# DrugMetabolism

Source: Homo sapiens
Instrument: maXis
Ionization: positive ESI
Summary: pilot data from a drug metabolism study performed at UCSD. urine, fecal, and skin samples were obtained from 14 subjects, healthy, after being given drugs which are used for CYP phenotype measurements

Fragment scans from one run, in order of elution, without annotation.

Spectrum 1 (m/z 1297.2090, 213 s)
185.102; 489,
228.190; 424,
230.113; 619,
330.198; 641,
417.179; 456,
477.429; 435,
547.222; 532,
575.312; 532,
692.771; 435,
694.310; 413,
851.624; 532,
874.492; 619,
1090.062; 467,
1201.083; 456,
1234.363; 608,
1237.086; 630,
1256.847; 641,
1262.189; 456,
1265.054; 435,
1276.485; 424,
1280.486; 456,
1282.125; 891,
1287.591; 521,
1292.356; 999,
1293.063; 565,
1294.360; 413,
1294.627; 826,
1294.818; 619

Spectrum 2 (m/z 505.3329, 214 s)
140.066; 79,
192.893; 68,
199.097; 79,
213.052; 90,
220.065; 90,
220.877; 93,
231.088; 110,
269.196; 113,
271.190; 68,
275.240; 135,
291.845; 62,
293.000; 178,
295.228; 79,
341.135; 65,
358.985; 68,
376.099; 113,
389.150; 90,
412.089; 93,
423.109; 135,
437.077; 113,
441.987; 99,
449.179; 82,
453.151; 65,
461.982; 79,
465.218; 65,
477.020; 73,
491.118; 85,
505.338; 999

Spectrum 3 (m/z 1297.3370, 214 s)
213.137; 127,
213.948; 151,
230.114; 151,
270.153; 134,
332.111; 141,
398.288; 144,
678.294; 168,
761.400; 130,
867.076; 137,
933.820; 165,
1061.895; 144,
1134.823; 161,
1182.025; 161,
1189.550; 134,
1225.178; 161,
1277.926; 134,
1285.060; 148,
1288.456; 209,
1288.848; 326,
1290.158; 144,
1290.945; 161,
1291.315; 237,
1291.510; 168,
1292.627; 144,
1292.796; 220,
1295.044; 199,
1295.510; 148,
1297.349; 999

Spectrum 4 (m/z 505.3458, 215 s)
135.064; 777,
171.992; 460,
200.903; 460,
203.950; 508,
250.176; 254,
288.921; 317,
299.122; 285,
307.160; 666,
321.165; 508,
331.167; 412,
331.222; 999,
334.172; 523,
345.990; 444,
371.068; 508,
375.077; 381,
401.222; 444,
424.994; 825,
446.918; 396,
460.973; 508,
480.840; 270,
502.307; 333

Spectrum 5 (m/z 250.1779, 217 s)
235.168; 72,
239.067; 66,
250.181; 999

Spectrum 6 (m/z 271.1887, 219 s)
83.084; 43,
106.004; 55,
108.038; 60,
112.084; 45,
183.104; 42,
189.173; 65,
195.142; 40,
201.053; 59,
211.191; 48,
225.190; 57,
252.206; 65,
253.184; 65,
269.207; 29,
271.188; 999

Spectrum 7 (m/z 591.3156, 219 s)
162.052; 84,
199.022; 99,
200.018; 86,
217.031; 150,
232.993; 61,
253.139; 84,
253.879; 63,
274.105; 68,
284.088; 104,
307.245; 91,
336.228; 68,
381.307; 76,
415.207; 66,
415.283; 436,
416.263; 76,
416.287; 71,
417.327; 71,
418.292; 89,
433.294; 246,
454.287; 94,
478.888; 68,
497.203; 81,
504.996; 94,
525.825; 74,
525.919; 71,
549.040; 137,
574.298; 81,
591.318; 999

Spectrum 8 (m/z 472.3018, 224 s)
81.067; 63,
83.023; 38,
113.058; 67,
197.187; 69,
212.040; 40,
221.161; 81,
240.106; 50,
287.134; 38,
294.189; 38,
307.225; 40,
342.858; 46,
376.276; 52,
417.044; 79,
428.283; 42,
429.069; 54,
450.916; 36,
453.254; 40,
455.311; 35,
456.284; 35,
470.175; 88,
472.305; 999

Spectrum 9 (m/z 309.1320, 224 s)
111.079; 37,
134.104; 44,
219.093; 34,
221.978; 43,
233.053; 38,
243.092; 51,
253.145; 37,
258.859; 49,
270.095; 23,
271.169; 40,
286.824; 25,
291.119; 32,
292.200; 45,
307.195; 157,
309.131; 999

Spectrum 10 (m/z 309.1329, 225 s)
143.996; 52,
195.069; 80,
215.151; 48,
227.062; 44,
288.115; 54,
292.074; 76,
303.142; 66,
305.160; 54,
307.197; 321,
309.134; 999

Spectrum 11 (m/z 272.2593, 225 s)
82.942; 71,
125.985; 56,
135.004; 84,
137.134; 56,
190.857; 63,
213.241; 82,
235.174; 80,
249.097; 93,
254.250; 999,
255.256; 114,
256.261; 52,
272.260; 647

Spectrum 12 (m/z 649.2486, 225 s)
80.945; 42,
148.078; 47,
182.090; 53,
205.093; 43,
212.128; 48,
225.102; 65,
253.093; 44,
256.814; 42,
267.112; 56,
299.140; 999,
300.145; 143,
301.149; 42,
312.107; 44,
327.132; 66,
351.119; 45,
362.874; 58,
410.127; 42,
428.157; 123,
460.239; 43,
473.187; 53,
489.265; 45,
546.746; 77,
562.511; 51,
579.956; 42,
605.244; 45,
608.044; 48,
630.468; 42,
649.255; 940

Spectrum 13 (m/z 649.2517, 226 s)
141.020; 52,
145.056; 39,
148.974; 47,
172.075; 36,
206.105; 39,
212.096; 43,
237.187; 37,
269.098; 49,
299.139; 999,
300.142; 119,
301.150; 44,
302.143; 39,
317.114; 47,
326.122; 72,
327.128; 56,
351.722; 39,
428.157; 171,
429.171; 69,
458.322; 35,
459.352; 38,
473.169; 44,
474.263; 37,
541.966; 39,
589.128; 47,
593.012; 54,
613.315; 45,
624.275; 51,
649.250; 880

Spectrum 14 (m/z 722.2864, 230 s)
132.013; 38,
170.093; 30,
212.128; 36,
271.017; 37,
271.144; 35,
285.121; 30,
287.140; 150,
298.129; 38,
299.139; 999,
299.187; 37,
300.145; 222,
301.148; 55,
302.144; 27,
315.118; 29,
320.118; 26,
329.094; 29,
372.148; 28,
406.151; 120,
418.145; 860,
419.147; 248,
420.141; 62,
436.153; 120,
559.245; 35,
681.143; 35,
704.275; 350,
705.291; 155,
707.286; 27,
722.292; 79

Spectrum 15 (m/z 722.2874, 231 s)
241.201; 29,
272.146; 88,
273.126; 40,
275.051; 28,
287.145; 109,
298.952; 28,
299.140; 999,
300.143; 300,
317.092; 46,
406.146; 231,
407.144; 66,
418.106; 39,
418.145; 822,
419.147; 203,
420.150; 61,
422.147; 40,
424.151; 79,
436.144; 55,
485.141; 29,
533.980; 36,
559.249; 42,
621.247; 32,
692.200; 28,
704.085; 38,
704.199; 36,
704.274; 546,
705.279; 272,
706.279; 121

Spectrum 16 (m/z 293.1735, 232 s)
90.975; 83,
101.023; 80,
121.061; 63,
139.018; 88,
151.038; 68,
250.803; 58,
257.164; 68,
257.226; 51,
259.837; 85,
264.861; 46,
291.118; 73,
291.196; 88,
293.174; 999

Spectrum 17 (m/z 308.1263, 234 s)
81.070; 53,
123.078; 36,
125.103; 63,
179.025; 46,
206.057; 43,
244.981; 39,
287.137; 45,
305.152; 22,
308.128; 999

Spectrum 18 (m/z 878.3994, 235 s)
308.126; 999,
309.131; 180,
310.136; 34,
326.137; 196,
327.142; 37,
593.262; 258,
594.265; 148,
704.723; 21,
776.225; 22

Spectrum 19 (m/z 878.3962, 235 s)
308.127; 999,
309.132; 308,
311.135; 28,
326.134; 129,
327.144; 38,
350.158; 30,
569.045; 21,
593.264; 229,
594.255; 72,
595.265; 41,
818.989; 25,
872.841; 26

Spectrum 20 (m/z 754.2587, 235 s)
210.115; 41,
227.115; 43,
286.133; 145,
299.139; 999,
300.144; 230,
329.095; 62,
387.201; 38,
404.921; 36,
427.126; 36,
440.141; 63,
450.115; 237,
451.122; 39,
452.119; 43,
453.116; 48,
456.135; 39,
468.127; 290,
468.230; 43,
469.132; 42,
560.754; 38,
582.953; 44,
584.267; 734,
585.268; 318,
586.270; 56,
623.382; 46,
693.663; 37,
717.166; 43,
729.081; 37,
736.233; 90

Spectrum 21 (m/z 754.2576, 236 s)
226.108; 70,
269.108; 66,
285.122; 102,
286.131; 326,
299.139; 985,
300.140; 272,
325.183; 72,
330.089; 60,
341.166; 72,
359.224; 68,
361.095; 64,
438.109; 78,
450.118; 362,
452.652; 62,
468.129; 248,
471.134; 78,
519.994; 78,
560.257; 58,
584.261; 999,
585.269; 675,
604.222; 58,
615.224; 74,
622.048; 80,
630.055; 62,
695.535; 76,
704.974; 70,
724.159; 70,
736.244; 126

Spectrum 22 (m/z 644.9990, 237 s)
122.020; 466,
224.031; 466,
264.880; 671,
269.088; 383,
270.123; 438,
308.128; 438,
329.356; 370,
340.261; 329,
357.174; 479,
364.816; 493,
371.182; 383,
381.249; 356,
431.004; 534,
465.188; 342,
467.327; 383,
469.290; 821,
470.288; 329,
471.128; 370,
490.186; 493,
500.744; 356,
501.057; 383,
511.306; 342,
529.014; 383,
569.195; 479,
614.221; 397,
618.885; 438,
638.533; 342,
645.008; 999

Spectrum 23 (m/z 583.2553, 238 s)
80.946; 44,
227.153; 36,
238.125; 40,
253.135; 192,
284.108; 57,
285.125; 68,
297.121; 58,
298.130; 58,
299.137; 102,
345.144; 167,
393.200; 44,
420.823; 39,
428.942; 40,
434.188; 58,
449.001; 57,
452.208; 41,
485.126; 46,
503.026; 44,
504.881; 40,
508.203; 48,
510.053; 47,
510.219; 58,
511.235; 48,
558.024; 44,
566.229; 93,
567.252; 47,
568.233; 71,
583.260; 999

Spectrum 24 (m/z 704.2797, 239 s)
217.055; 83,
284.910; 102,
287.137; 108,
299.137; 999,
299.258; 96,
300.137; 194,
306.001; 89,
322.936; 108,
331.108; 99,
376.214; 133,
401.189; 86,
405.966; 105,
418.146; 379,
419.135; 194,
420.164; 151,
459.915; 96,
550.341; 83,
585.048; 108,
587.194; 102,
593.905; 86,
606.095; 96,
638.774; 92,
643.963; 142,
644.017; 999,
645.019; 389,
654.984; 130,
683.278; 102,
704.270; 426

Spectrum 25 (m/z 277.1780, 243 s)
135.084; 73,
149.122; 79,
229.212; 65,
259.114; 65,
264.147; 63,
277.181; 999

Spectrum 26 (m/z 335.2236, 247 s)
80.948; 67,
245.106; 62,
275.159; 86,
300.138; 102,
317.216; 86,
319.160; 70,
333.211; 139,
335.222; 999

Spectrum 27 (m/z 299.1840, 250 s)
83.086; 72,
85.052; 67,
137.133; 38,
145.103; 47,
159.108; 38,
189.161; 74,
219.212; 40,
251.968; 31,
253.171; 34,
257.137; 67,
263.211; 41,
264.212; 54,
276.973; 51,
280.230; 36,
299.183; 999

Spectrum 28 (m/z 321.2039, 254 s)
90.975; 93,
109.097; 75,
260.848; 118,
284.161; 85,
287.174; 90,
318.949; 68,
319.198; 63,
319.226; 148,
321.205; 999

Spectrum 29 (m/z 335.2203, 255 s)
115.072; 46,
126.099; 32,
139.110; 29,
150.899; 35,
213.103; 35,
255.119; 33,
267.127; 48,
277.186; 44,
289.214; 51,
301.115; 26,
333.198; 45,
335.221; 999

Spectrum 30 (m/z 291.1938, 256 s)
88.961; 58,
110.104; 89,
125.063; 96,
138.135; 43,
153.104; 68,
171.072; 86,
176.956; 81,
179.148; 76,
207.147; 101,
215.179; 66,
232.888; 89,
240.165; 76,
246.916; 61,
249.009; 121,
275.207; 83,
291.194; 999

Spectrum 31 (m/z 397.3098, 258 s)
81.067; 112,
107.087; 144,
109.101; 214,
135.078; 137,
135.121; 105,
144.093; 169,
147.077; 115,
159.115; 252,
175.972; 105,
188.153; 105,
194.932; 99,
199.146; 169,
205.158; 96,
263.105; 89,
276.922; 160,
293.137; 134,
311.176; 99,
311.196; 102,
317.173; 93,
329.199; 102,
343.115; 121,
347.225; 112,
373.956; 105,
379.312; 109,
380.230; 89,
381.307; 109,
395.264; 278,
397.308; 999

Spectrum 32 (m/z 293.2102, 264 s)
115.105; 61,
121.098; 33,
123.079; 35,
137.133; 59,
149.132; 48,
151.111; 39,
160.056; 45,
165.074; 68,
195.138; 52,
219.141; 46,
237.150; 51,
245.966; 51,
277.209; 78,
291.199; 87,
293.209; 999

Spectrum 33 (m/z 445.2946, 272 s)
122.029; 85,
133.100; 81,
146.913; 89,
147.120; 57,
159.116; 66,
183.112; 60,
185.134; 92,
253.197; 294,
271.207; 999,
272.211; 83,
277.220; 62,
304.087; 102,
338.213; 57,
343.183; 72,
361.017; 72,
376.349; 89,
387.326; 98,
395.290; 70,
407.329; 70,
409.201; 70,
422.942; 62,
425.342; 70,
427.297; 62,
428.281; 87,
434.952; 72,
443.214; 121,
443.269; 66,
445.300; 624

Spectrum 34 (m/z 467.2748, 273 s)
169.084; 64,
179.071; 106,
181.101; 94,
216.925; 79,
239.180; 94,
270.182; 97,
278.895; 112,
279.730; 106,
291.240; 203,
293.187; 88,
300.000; 67,
365.222; 109,
376.330; 112,
405.183; 85,
417.065; 85,
419.157; 52,
421.264; 67,
422.006; 121,
427.203; 76,
434.339; 94,
444.136; 100,
446.939; 79,
447.342; 82,
453.300; 112,
465.370; 125,
467.280; 999

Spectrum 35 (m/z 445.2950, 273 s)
121.100; 53,
128.062; 35,
147.121; 44,
157.098; 41,
159.037; 35,
159.118; 67,
164.101; 39,
171.115; 95,
183.113; 37,
197.137; 72,
239.181; 31,
253.198; 270,
254.199; 51,
256.915; 37,
271.207; 999,
272.212; 229,
281.933; 58,
299.143; 37,
301.236; 39,
325.129; 33,
327.149; 42,
334.315; 37,
357.986; 37,
359.253; 54,
373.242; 31,
387.228; 31,
428.288; 59,
445.298; 584

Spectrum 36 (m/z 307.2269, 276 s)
83.081; 45,
107.964; 103,
117.933; 53,
121.094; 75,
135.113; 123,
137.097; 166,
140.894; 68,
147.118; 40,
171.010; 63,
175.006; 78,
199.138; 50,
238.082; 90,
239.113; 100,
263.233; 65,
279.751; 40,
282.150; 83,
285.024; 53,
294.170; 65,
305.171; 78,
305.243; 108,
305.291; 70,
307.225; 999

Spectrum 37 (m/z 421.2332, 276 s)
84.045; 161,
109.099; 103,
125.022; 82,
146.980; 103,
159.120; 103,
179.142; 82,
189.166; 82,
197.079; 67,
219.088; 67,
221.049; 173,
221.155; 85,
249.227; 79,
312.252; 70,
321.150; 97,
329.077; 85,
357.280; 97,
357.314; 123,
363.169; 82,
367.267; 73,
379.266; 73,
383.171; 103,
384.285; 94,
386.100; 73,
391.819; 79,
406.079; 85,
419.183; 255,
419.279; 135,
421.237; 999

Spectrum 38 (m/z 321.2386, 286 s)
85.098; 57,
101.059; 60,
129.096; 52,
141.981; 30,
151.074; 68,
191.140; 64,
213.198; 75,
220.884; 48,
227.126; 44,
240.071; 34,
263.898; 28,
277.257; 36,
283.268; 100,
319.091; 57,
319.220; 468,
319.313; 50,
321.243; 999

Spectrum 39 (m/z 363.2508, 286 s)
226.222; 59,
235.168; 67,
243.095; 87,
249.979; 67,
282.957; 80,
283.256; 61,
292.875; 43,
295.126; 80,
324.820; 74,
327.200; 56,
329.252; 72,
331.182; 82,
341.202; 74,
361.183; 126,
361.245; 126,
361.310; 76,
363.251; 999

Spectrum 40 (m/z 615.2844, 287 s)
234.791; 66,
252.129; 90,
284.273; 64,
287.130; 166,
287.207; 83,
289.150; 81,
299.147; 156,
311.145; 83,
312.134; 88,
314.148; 66,
324.826; 85,
329.148; 999,
330.153; 151,
331.154; 61,
344.186; 68,
348.982; 64,
371.288; 73,
409.221; 66,
476.190; 81,
480.232; 76,
481.210; 61,
487.333; 81,
555.123; 68,
558.008; 76,
566.179; 112,
581.257; 166,
582.232; 88,
594.723; 81

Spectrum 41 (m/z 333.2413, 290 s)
149.936; 21,
185.995; 31,
212.073; 29,
213.238; 30,
240.270; 26,
250.946; 29,
297.172; 31,
309.202; 26,
331.225; 19,
333.240; 999

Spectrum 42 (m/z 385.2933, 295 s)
83.086; 118,
125.021; 56,
189.148; 74,
207.065; 92,
244.081; 66,
247.034; 95,
255.170; 82,
263.129; 133,
282.808; 77,
296.341; 77,
315.844; 59,
321.198; 54,
323.251; 49,
324.002; 74,
324.319; 123,
343.249; 56,
357.221; 74,
363.240; 54,
365.306; 54,
366.331; 82,
367.301; 59,
371.207; 49,
383.242; 61,
385.296; 999

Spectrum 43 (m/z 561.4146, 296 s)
82.945; 93,
248.134; 100,
249.110; 90,
263.057; 96,
280.120; 114,
297.254; 121,
305.862; 134,
307.136; 110,
319.814; 107,
321.235; 103,
322.262; 107,
345.232; 110,
366.038; 100,
367.146; 100,
391.279; 100,
397.180; 100,
408.033; 124,
479.127; 103,
480.719; 90,
504.281; 114,
507.397; 90,
515.611; 121,
522.446; 117,
545.178; 90,
559.117; 114,
559.393; 296,
559.532; 90,
561.415; 999

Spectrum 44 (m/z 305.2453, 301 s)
80.945; 41,
93.066; 66,
121.097; 66,
122.102; 52,
129.085; 68,
133.104; 58,
135.088; 68,
145.102; 87,
157.972; 48,
167.039; 77,
177.127; 103,
180.112; 64,
183.120; 43,
185.011; 39,
200.998; 68,
213.050; 81,
218.860; 66,
240.874; 64,
255.906; 52,
257.185; 60,
282.140; 105,
285.222; 62,
303.231; 240,
305.247; 999

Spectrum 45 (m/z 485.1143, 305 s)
106.093; 102,
135.116; 77,
141.089; 113,
153.129; 149,
171.137; 195,
175.150; 107,
177.166; 102,
230.155; 107,
245.225; 77,
259.199; 94,
263.236; 83,
284.804; 80,
299.141; 107,
345.240; 162,
357.069; 80,
363.298; 83,
388.847; 83,
409.255; 83,
425.291; 80,
437.968; 96,
443.331; 96,
447.261; 83,
449.382; 94,
451.303; 143,
451.333; 190,
452.314; 99,
465.392; 107,
485.117; 999

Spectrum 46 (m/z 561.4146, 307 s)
96.089; 87,
129.054; 117,
236.237; 123,
249.104; 97,
310.307; 233,
328.342; 100,
337.201; 120,
339.204; 130,
370.803; 93,
374.300; 143,
390.969; 110,
393.180; 110,
401.324; 133,
418.379; 140,
445.177; 110,
452.739; 153,
494.255; 93,
511.304; 87,
516.118; 107,
523.334; 203,
524.314; 97,
529.378; 87,
543.405; 140,
545.253; 100,
545.417; 176,
558.408; 140,
559.403; 999,
561.412; 356

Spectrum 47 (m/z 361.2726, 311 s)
85.063; 35,
90.975; 41,
91.054; 38,
98.881; 34,
98.953; 18,
99.118; 19,
126.106; 52,
207.069; 37,
243.098; 23,
289.211; 21,
298.890; 34,
299.217; 24,
301.319; 40,
316.225; 24,
341.237; 21,
343.224; 35,
344.155; 26,
359.226; 36,
359.257; 34,
359.300; 35,
361.272; 999

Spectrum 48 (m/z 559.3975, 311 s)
80.946; 68,
129.050; 90,
141.090; 78,
155.145; 73,
187.074; 73,
196.988; 93,
207.175; 80,
241.053; 85,
242.923; 129,
245.094; 68,
255.224; 107,
281.242; 78,
283.176; 73,
283.923; 95,
293.213; 112,
294.222; 119,
331.183; 83,
337.228; 85,
351.932; 102,
523.301; 100,
539.419; 102,
541.495; 80,
555.291; 78,
556.388; 80,
557.182; 95,
557.385; 762,
557.448; 190,
559.398; 999

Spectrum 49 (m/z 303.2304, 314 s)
95.084; 88,
133.104; 180,
137.131; 83,
161.097; 75,
175.029; 83,
175.114; 78,
207.181; 48,
221.153; 48,
244.884; 93,
245.238; 83,
255.119; 128,
259.208; 58,
262.893; 48,
269.223; 98,
287.241; 173,
301.192; 65,
303.234; 999

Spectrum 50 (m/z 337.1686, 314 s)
80.950; 63,
111.079; 49,
139.004; 103,
152.997; 49,
163.987; 49,
169.027; 112,
170.998; 56,
171.040; 53,
174.990; 149,
184.986; 50,
185.013; 52,
187.004; 118,
189.008; 136,
191.000; 68,
199.002; 74,
201.002; 93,
207.070; 66,
225.048; 49,
231.051; 58,
239.055; 229,
241.081; 47,
249.120; 47,
254.895; 47,
268.090; 99,
303.310; 62,
334.193; 74,
335.177; 53,
337.167; 999

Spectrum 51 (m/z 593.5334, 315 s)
81.069; 35,
123.020; 25,
129.072; 37,
171.088; 32,
202.009; 33,
245.225; 99,
279.234; 81,
280.237; 57,
323.205; 28,
343.249; 27,
355.074; 30,
387.317; 27,
415.367; 28,
452.265; 26,
459.387; 28,
527.477; 34,
575.473; 41,
575.522; 219,
576.408; 28,
576.522; 182,
577.528; 69,
580.770; 27,
590.317; 33,
590.448; 52,
591.357; 59,
591.393; 65,
591.467; 71,
593.533; 999
